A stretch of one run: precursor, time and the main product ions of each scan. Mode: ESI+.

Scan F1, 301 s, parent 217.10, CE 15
+++ [>25%]: [91.52,197.67,172.03,130.97,171.92,136.92,126.95,136.24,118.92,130.88,214.82,173.04,112.99]

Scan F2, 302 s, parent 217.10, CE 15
+++ [>25%]: [104.42,84.42,205.64,214.59,120.49,96.36,123.10,177.96,121.44,139.68,178.00,118.97,125.27,148.08,120.21,151.07,217.10,112.98,148.34,172.27,106.94,68.61]

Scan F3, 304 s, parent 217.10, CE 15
+++ [>25%]: [217.10,118.91]
++ [5-25%]: [120.08,73.26,136.92,217.14,82.97,203.17,116.05]

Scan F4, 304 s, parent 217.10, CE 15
+++ [>25%]: [99.62,118.91,148.67,97.26,209.32,103.72,168.94,173.05,199.07,110.97,91.44,106.46,139.88,63.96,132.90,50.18,187.72,112.98,152.78,164.82,217.10,56.49]

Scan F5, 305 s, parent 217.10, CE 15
+++ [>25%]: [173.01,116.93,112.98,217.17,115.56,217.36,132.07]
++ [5-25%]: [116.92,73.10,97.93]

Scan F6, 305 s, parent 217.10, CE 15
+++ [>25%]: [112.98,51.92,137.81,159.16,209.78,118.22,100.50,68.38,78.82,141.18,141.13,101.03,206.98,147.29,82.97,203.14,136.92]
++ [5-25%]: [80.07,68.19,80.51,184.69,143.07]

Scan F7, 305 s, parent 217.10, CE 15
+++ [>25%]: [217.10,184.21,116.92,112.99,202.07,145.05]
++ [5-25%]: [217.48,120.94,119.05,132.15,179.16,138.90,146.33,175.04,168.99]

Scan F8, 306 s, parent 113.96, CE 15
+++ [>25%]: [87.38,77.46,80.79,111.04,78.00,77.23,73.33,106.50,75.44,98.36,114.12,55.14,58.98]

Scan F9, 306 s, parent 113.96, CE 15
+++ [>25%]: [92.48]

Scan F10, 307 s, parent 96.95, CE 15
+++ [>25%]: [83.23,63.67,52.62,66.63,76.89,91.79,66.21,58.00,53.68,83.80,58.84,81.66,86.35]

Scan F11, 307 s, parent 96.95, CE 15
+++ [>25%]: [94.86]

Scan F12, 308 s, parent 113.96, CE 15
+++ [>25%]: [68.60,77.21,54.37,85.17,78.93,67.29,84.84]
++ [5-25%]: [95.47,92.24]

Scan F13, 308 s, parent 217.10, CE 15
+++ [>25%]: [188.50,112.98,65.90,217.03,160.60,118.91]
++ [5-25%]: [136.93]

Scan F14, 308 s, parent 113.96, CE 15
+++ [>25%]: [91.05]

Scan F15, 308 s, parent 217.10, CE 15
+++ [>25%]: [140.03,105.95,112.99,173.04,171.03,178.11,170.00,217.10,100.99,177.04,175.71]
++ [5-25%]: [188.10,176.06,110.17,123.08,199.42]

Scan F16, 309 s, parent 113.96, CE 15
+++ [>25%]: [54.66,82.60]

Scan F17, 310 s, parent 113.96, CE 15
+++ [>25%]: [103.72,79.76,104.76,56.55,98.38,54.70,76.70,102.52]
++ [5-25%]: [86.19,91.65]

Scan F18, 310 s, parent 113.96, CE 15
+++ [>25%]: [76.25,68.19]

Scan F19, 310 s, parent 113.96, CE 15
+++ [>25%]: [70.61,74.40,51.99,76.39,79.00]

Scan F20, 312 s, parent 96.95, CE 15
+++ [>25%]: [78.60,75.95,93.20,59.61,75.64,72.33,92.66,93.71,96.81,62.84,52.47]
++ [5-25%]: [70.63,50.64]

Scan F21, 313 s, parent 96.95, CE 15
+++ [>25%]: [88.76,57.32,50.23]

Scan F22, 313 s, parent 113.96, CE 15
+++ [>25%]: [98.38,97.18,99.27,56.86,86.95,51.87,109.59,99.64,74.07,87.09,58.90,54.89,57.81,112.01,68.91,111.08]
++ [5-25%]: [85.92]

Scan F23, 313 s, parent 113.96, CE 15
+++ [>25%]: [64.70]

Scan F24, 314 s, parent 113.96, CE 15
+++ [>25%]: [52.87,61.31,96.66,87.89,80.80,68.06,89.05,67.57,76.89]
++ [5-25%]: [101.00,79.48]

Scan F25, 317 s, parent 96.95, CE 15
+++ [>25%]: [92.57,91.89,50.08,68.37,62.20,62.63,65.99,75.54,62.19]

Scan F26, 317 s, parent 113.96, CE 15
+++ [>25%]: [108.31]

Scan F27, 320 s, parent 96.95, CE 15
+++ [>25%]: [69.11]

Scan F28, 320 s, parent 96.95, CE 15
+++ [>25%]: [84.04]

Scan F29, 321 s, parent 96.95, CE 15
+++ [>25%]: [55.45,81.53,53.05,71.85,63.40,81.32,50.43,96.95]

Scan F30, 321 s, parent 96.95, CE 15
+++ [>25%]: [57.10]

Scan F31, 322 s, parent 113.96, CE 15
+++ [>25%]: [93.19,59.99,88.15,72.42]
++ [5-25%]: [110.31]

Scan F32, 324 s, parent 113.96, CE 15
+++ [>25%]: [61.73,78.15,79.51,97.21,63.92,104.66,92.55,86.18]

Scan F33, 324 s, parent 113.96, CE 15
+++ [>25%]: [98.90,58.86]

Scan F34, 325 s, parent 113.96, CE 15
+++ [>25%]: [74.43,67.60,84.20,51.45,90.22,113.96,102.34,102.32,81.09,76.64,85.71,77.61,111.31,83.29,98.86]
++ [5-25%]: [88.56]

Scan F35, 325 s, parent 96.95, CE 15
+++ [>25%]: [54.63,78.46,54.64]

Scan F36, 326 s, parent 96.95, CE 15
+++ [>25%]: [67.72,60.00,70.95,87.31,54.09,53.16,64.63,93.15]

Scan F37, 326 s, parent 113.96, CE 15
+++ [>25%]: [85.95,59.29,80.22,56.20,86.71,85.83,71.19,72.10,72.97,105.94]
++ [5-25%]: [74.80,64.34,86.90]

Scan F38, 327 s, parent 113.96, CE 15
+++ [>25%]: [54.01,53.76,82.98,66.33,79.92,89.31,102.56]
++ [5-25%]: [58.02,86.25,63.47,79.58,69.95,64.24,72.45,53.06,59.97,65.50,75.28]

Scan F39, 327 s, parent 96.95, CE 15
+++ [>25%]: [86.23,75.25,94.70]

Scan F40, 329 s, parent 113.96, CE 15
+++ [>25%]: [81.41,70.48,72.56]

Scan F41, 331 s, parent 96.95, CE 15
+++ [>25%]: [87.51,74.74]
++ [5-25%]: [74.76,64.79,73.67,69.49,74.64,53.28,54.52,78.88,61.56,80.30]

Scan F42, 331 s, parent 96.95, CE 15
+++ [>25%]: [87.70,68.27,92.71,57.92,66.37,70.44,91.73,87.11]
++ [5-25%]: [70.49,58.10,93.97,67.13,85.32,61.09]

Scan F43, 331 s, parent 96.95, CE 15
+++ [>25%]: [53.56,53.42]

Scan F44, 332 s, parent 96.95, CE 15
+++ [>25%]: [58.11]

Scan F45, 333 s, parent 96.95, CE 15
+++ [>25%]: [81.71,92.32,83.55]

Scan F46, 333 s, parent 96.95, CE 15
+++ [>25%]: [81.92]

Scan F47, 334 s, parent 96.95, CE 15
+++ [>25%]: [68.87]

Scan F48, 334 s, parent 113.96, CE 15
+++ [>25%]: [114.08]

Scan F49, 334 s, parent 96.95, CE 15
+++ [>25%]: [58.57,89.38,64.36,73.13,68.13,86.50,50.85]

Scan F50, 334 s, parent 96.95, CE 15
+++ [>25%]: [74.60,61.40,52.04]

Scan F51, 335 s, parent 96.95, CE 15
+++ [>25%]: [79.01,59.49,62.10,68.74,55.52]
++ [5-25%]: [56.74,67.17,60.03,71.19,90.16,64.68]

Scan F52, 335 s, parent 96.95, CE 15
+++ [>25%]: [91.47,58.58]

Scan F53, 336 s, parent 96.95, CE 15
+++ [>25%]: [86.91,78.01]

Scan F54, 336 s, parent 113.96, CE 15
+++ [>25%]: [84.21,51.01,95.46,71.20,74.24,95.66,54.99]
++ [5-25%]: [91.95,89.00,85.63]

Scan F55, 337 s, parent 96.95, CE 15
+++ [>25%]: [90.39,82.97,62.57,65.83,56.94,66.50,68.49,69.90,68.79,92.16,88.58]

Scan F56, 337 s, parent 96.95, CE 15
+++ [>25%]: [86.45,92.91]

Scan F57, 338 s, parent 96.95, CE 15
+++ [>25%]: [61.75,61.24,87.27,83.65,93.90,96.94,50.07,91.57]

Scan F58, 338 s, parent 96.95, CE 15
+++ [>25%]: [77.48,82.85,52.94,61.92,81.15,53.20,93.60,76.97]

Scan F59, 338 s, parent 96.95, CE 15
+++ [>25%]: [92.57]

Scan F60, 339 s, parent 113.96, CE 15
+++ [>25%]: [104.22]

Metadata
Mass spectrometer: Waters SYNAPT G2-S
